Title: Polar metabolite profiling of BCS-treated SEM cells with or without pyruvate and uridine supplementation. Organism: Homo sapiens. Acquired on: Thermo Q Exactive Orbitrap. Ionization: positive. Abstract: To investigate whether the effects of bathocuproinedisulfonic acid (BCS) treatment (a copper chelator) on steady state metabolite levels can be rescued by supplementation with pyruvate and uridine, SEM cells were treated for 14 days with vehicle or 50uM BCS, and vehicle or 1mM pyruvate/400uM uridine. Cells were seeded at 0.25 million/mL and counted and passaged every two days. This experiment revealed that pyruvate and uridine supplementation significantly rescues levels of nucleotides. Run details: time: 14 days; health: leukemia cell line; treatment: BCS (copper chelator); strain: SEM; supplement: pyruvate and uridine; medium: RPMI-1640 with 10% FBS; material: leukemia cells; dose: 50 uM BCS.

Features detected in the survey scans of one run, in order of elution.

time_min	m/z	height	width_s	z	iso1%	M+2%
18.84	287.221	6.1e4	102	-	-	-
18.84	660.678	5.9e4	17	-	-	-
18.84	576.697	5.4e4	16	-	-	-
18.84	143.106	5.1e4	89	-	-	-
18.84	142.086	4.3e4	92	-	-	-
18.87	252.049	5.8e4	99	-	-	-
18.90	620.659	3.7e4	20	-	-	-
18.97	244.190	9.4e4	95	-	-	-
18.97	309.226	9.2e4	99	-	-	-
18.97	107.070	6.0e4	101	-	-	-
18.97	139.112	4.6e4	93	-	-	-
18.97	196.126	4.5e4	92	-	-	-
18.97	156.102	4.0e4	83	-	-	-
19.05	388.802	8.0e4	14	-	-	-
19.05	268.863	3.8e4	16	-	-	-
19.08	510.740	3.7e4	14	-	-	-
19.10	239.148	1.2e5	107	-	-	-
19.10	188.128	4.2e4	89	-	-	-
19.13	266.865	2.2e5	19	-	-	-
19.13	428.794	4.3e4	13	-	-	-
19.16	306.857	1.2e5	17	-	-	-
19.16	234.869	4.1e4	14	-	-	-
19.16	202.917	3.7e4	31	-	-	-
19.18	372.828	7.7e4	16	-	-	-
19.18	312.899	4.8e4	22	-	-	-
19.18	199.133	3.7e4	89	-	-	-
19.21	390.876	4.4e4	55	-	-	-
19.23	184.920	1.2e5	23	-	-	-
19.23	218.895	5.0e4	30	-	-	-
19.23	412.820	4.0e4	17	-	-	-
19.26	250.891	2.9e5	13	-	-	-
19.26	290.883	1.8e5	13	-	-	-
19.26	356.854	1.1e5	8	-	-	-
19.26	180.964	4.6e4	52	-	-	-
19.26	478.792	3.8e4	16	-	-	-
19.29	130.086	5.0e4	98	-	-	-
19.29	310.221	4.1e4	92	-	-	-
19.34	399.248	1.2e5	105	-	-	-
19.34	190.050	6.6e4	98	-	-	-
19.36	74.060	8.3e4	104	-	-	-
19.39	226.180	1.2e5	101	-	-	-
19.39	114.066	3.9e4	90	-	-	-
19.42	111.091	3.4e5	638	1	7	-
19.42	228.195	1.5e5	98	-	-	-
19.42	172.133	1.3e5	92	-	-	-
19.42	133.086	4.1e4	92	-	-	-
19.42	197.153	3.7e4	95	-	-	-
19.44	234.917	4.7e5	6	-	-	-
19.44	274.910	4.0e5	6	-	-	-
19.44	168.946	2.0e5	17	-	-	-
19.44	340.880	1.9e5	6	-	-	-
19.44	173.081	1.5e5	101	-	-	-
19.44	140.971	9.3e4	52	-	-	-
19.44	250.988	6.0e4	89	-	-	-
19.44	318.898	5.3e4	19	-	-	-
19.44	208.938	4.7e4	16	-	-	-
19.47	180.044	6.0e4	70	-	-	-
19.49	192.138	1.2e5	114	-	-	-
19.52	104.070	1.0e5	108	-	-	-
19.52	314.146	6.0e4	96	-	-	-
19.52	172.096	5.6e4	98	-	-	-
19.55	274.910	2.8e5	6	-	-	-
19.55	340.880	1.1e5	6	-	-	-
19.55	202.922	9.0e4	45	-	-	-
19.55	151.111	6.6e4	98	-	-	-
19.55	148.097	3.9e4	90	-	-	-
19.55	226.936	3.8e4	47	-	-	-
19.57	211.096	8.3e4	102	-	-	-
19.57	152.128	7.4e4	99	-	-	-
19.57	182.165	5.6e4	93	-	-	-
19.57	362.896	5.4e4	45	-	-	-
19.57	421.320	5.0e4	98	-	-	-
19.60	174.204	4.6e4	93	-	-	-
19.60	187.096	4.0e4	86	-	-	-
19.62	154.044	1.1e5	102	-	-	-
19.62	178.122	7.0e4	99	-	-	-
19.62	190.107	5.0e4	98	-	-	-
19.62	170.117	4.1e4	90	-	-	-
19.62	240.142	3.7e4	92	-	-	-
19.65	120.023	5.8e4	56	-	-	-
19.65	183.101	5.3e4	96	-	-	-
19.65	378.872	4.9e4	52	-	-	-
19.65	295.210	4.2e4	93	-	-	-
19.65	212.212	3.8e4	89	-	-	-
19.70	97.991	1.0e5	67	-	-	-
19.73	239.139	1.9e5	84	-	-	-
19.73	214.091	7.8e4	99	-	-	-
19.73	185.117	5.9e4	93	-	-	-
19.73	194.084	4.4e4	86	-	-	-
19.76	436.340	3.8e4	61	-	-	-
19.78	185.153	3.8e4	92	-	-	-
19.81	139.018	1.1e5	77	-	-	-
19.81	119.039	8.2e4	67	-	-	-
19.81	273.960	6.3e4	39	-	-	-
19.83	375.935	4.8e4	42	-	-	-
19.83	162.929	4.2e4	45	-	-	-
19.83	422.863	3.8e4	38	-	-	-
19.86	234.076	6.8e4	52	-	-	-
19.86	218.948	6.4e4	48	-	-	-
19.89	143.039	2.2e5	77	-	-	-
19.89	161.050	1.4e5	64	-	-	-
19.89	304.247	9.4e4	105	-	-	-
19.89	198.001	8.4e4	50	-	-	-
19.89	393.289	6.6e4	101	-	-	-
19.89	141.091	6.4e4	93	-	-	-
19.89	219.982	4.4e4	48	-	-	-
19.89	256.983	3.8e4	41	-	-	-
19.91	297.959	7.7e4	42	-	-	-
19.94	164.067	1.3e5	78	-	-	-
19.94	280.161	8.2e4	101	-	-	-
19.94	351.936	7.8e4	38	-	-	-
19.94	274.994	6.3e4	27	-	-	-
19.94	438.838	4.8e4	48	-	-	-
19.96	197.017	1.3e5	53	-	-	-
19.96	188.175	5.3e4	28	-	-	-
